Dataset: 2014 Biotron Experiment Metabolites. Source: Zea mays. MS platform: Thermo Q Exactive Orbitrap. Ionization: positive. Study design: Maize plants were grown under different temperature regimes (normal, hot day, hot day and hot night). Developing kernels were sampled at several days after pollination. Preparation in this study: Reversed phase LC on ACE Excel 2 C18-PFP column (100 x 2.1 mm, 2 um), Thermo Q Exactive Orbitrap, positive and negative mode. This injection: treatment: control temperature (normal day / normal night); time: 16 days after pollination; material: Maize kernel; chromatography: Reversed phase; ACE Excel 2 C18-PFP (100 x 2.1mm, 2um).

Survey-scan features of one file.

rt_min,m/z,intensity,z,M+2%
0.81,302.064,2.0e5,-,-
0.81,132.057,1.2e5,-,-
0.81,261.928,8.7e4,-,-
0.81,201.016,8.5e5,-,-
0.81,291.084,6.3e5,2,-
0.81,207.999,4.8e5,-,-
0.81,83.050,4.0e5,-,-
0.81,152.032,3.0e5,-,-
0.81,277.032,2.7e5,-,-
0.81,259.069,2.7e5,-,-
0.81,268.103,2.7e5,-,-
0.81,161.021,2.5e5,-,-
0.81,282.087,2.4e5,-,-
0.81,314.988,2.2e5,-,-
0.81,320.074,2.1e5,-,-
0.81,185.070,2.1e5,-,-
0.81,225.970,1.9e5,-,-
0.81,306.059,1.8e5,-,-
0.81,333.069,1.4e5,-,-
0.82,249.064,6.9e5,-,-
0.82,290.064,4.5e5,-,-
0.82,105.055,4.1e5,-,-
0.82,215.018,3.7e5,-,-
0.82,123.066,3.1e5,-,-
0.82,471.028,3.0e5,-,-
0.82,449.117,2.5e5,-,-
0.82,277.139,2.5e5,-,-
0.82,249.037,2.3e5,-,-
0.82,246.156,2.2e5,-,-
0.82,202.048,2.1e5,-,-
0.82,368.086,2.0e5,-,-
0.82,179.055,1.9e5,-,-
0.82,366.071,1.8e5,-,-
0.82,112.040,1.6e5,-,-
0.82,131.034,1.1e6,-,-
0.82,221.113,8.6e5,-,-
0.82,295.113,4.8e5,-,-
0.82,487.003,3.8e5,-,-
0.82,131.047,3.5e5,-,-
0.82,264.108,3.1e5,-,-
0.82,161.045,2.9e5,-,-
0.82,205.155,2.2e5,-,-
0.82,75.032,1.9e5,-,-
0.82,135.065,1.9e5,-,-
0.82,276.155,1.8e5,-,-
0.82,112.051,1.6e5,-,-
0.83,144.066,1.4e6,-,-
0.83,383.095,1.3e6,1,-
0.83,663.175,6.6e5,1,-
0.83,280.092,6.1e5,-,-
0.83,177.062,5.6e5,-,-
0.83,226.128,4.7e5,-,-
0.83,88.024,4.6e5,-,-
0.83,204.009,4.3e5,-,-
0.83,185.041,4.0e5,-,-
0.83,126.055,3.5e5,-,-
0.83,138.582,1.4e5,-,-
0.83,234.108,1.4e5,-,-
0.83,649.054,1.3e5,-,-
0.83,142.098,1.2e5,-,-
0.83,164.092,1.3e6,-,-
0.83,492.193,8.7e5,1,-
0.83,150.112,8.5e5,-,-
0.83,445.167,8.5e5,-,-
0.83,459.182,5.1e5,-,-
0.83,388.144,4.9e5,-,-
0.83,198.085,4.4e5,-,-
0.83,358.171,4.2e5,-,-
0.83,266.160,3.4e5,-,-
0.83,191.066,3.3e5,-,-
0.83,423.126,3.3e5,-,-
0.83,517.174,2.6e5,-,-
0.83,358.113,2.5e5,-,-
0.83,182.985,1.8e5,-,-
0.84,181.071,1.3e6,-,-
0.84,169.097,8.9e5,-,-
0.84,320.218,7.5e5,-,-
0.84,313.113,7.1e5,1,-
0.84,367.121,4.9e5,-,-
0.84,83.061,4.7e5,-,-
0.84,357.105,3.6e5,-,-
0.84,270.101,3.6e5,-,-
0.84,488.141,2.5e5,-,-
0.84,234.097,2.4e5,-,-
0.84,73.029,2.1e5,-,-
0.84,120.102,1.6e5,-,-
0.84,90.092,1.0e6,-,-
0.84,418.156,9.3e5,-,-
0.84,277.092,7.2e5,-,-
0.84,262.103,6.6e5,-,-
0.84,190.132,5.4e5,-,-
0.84,337.171,4.7e5,-,-
0.84,90.065,4.0e5,-,-
0.84,356.097,3.6e5,-,-
0.84,332.086,2.2e5,-,-
0.84,113.071,1.9e5,-,-
0.84,274.052,1.6e5,-,-
0.84,422.118,1.3e5,-,-
0.85,266.065,6.1e5,2,-
0.85,134.064,3.7e5,-,-
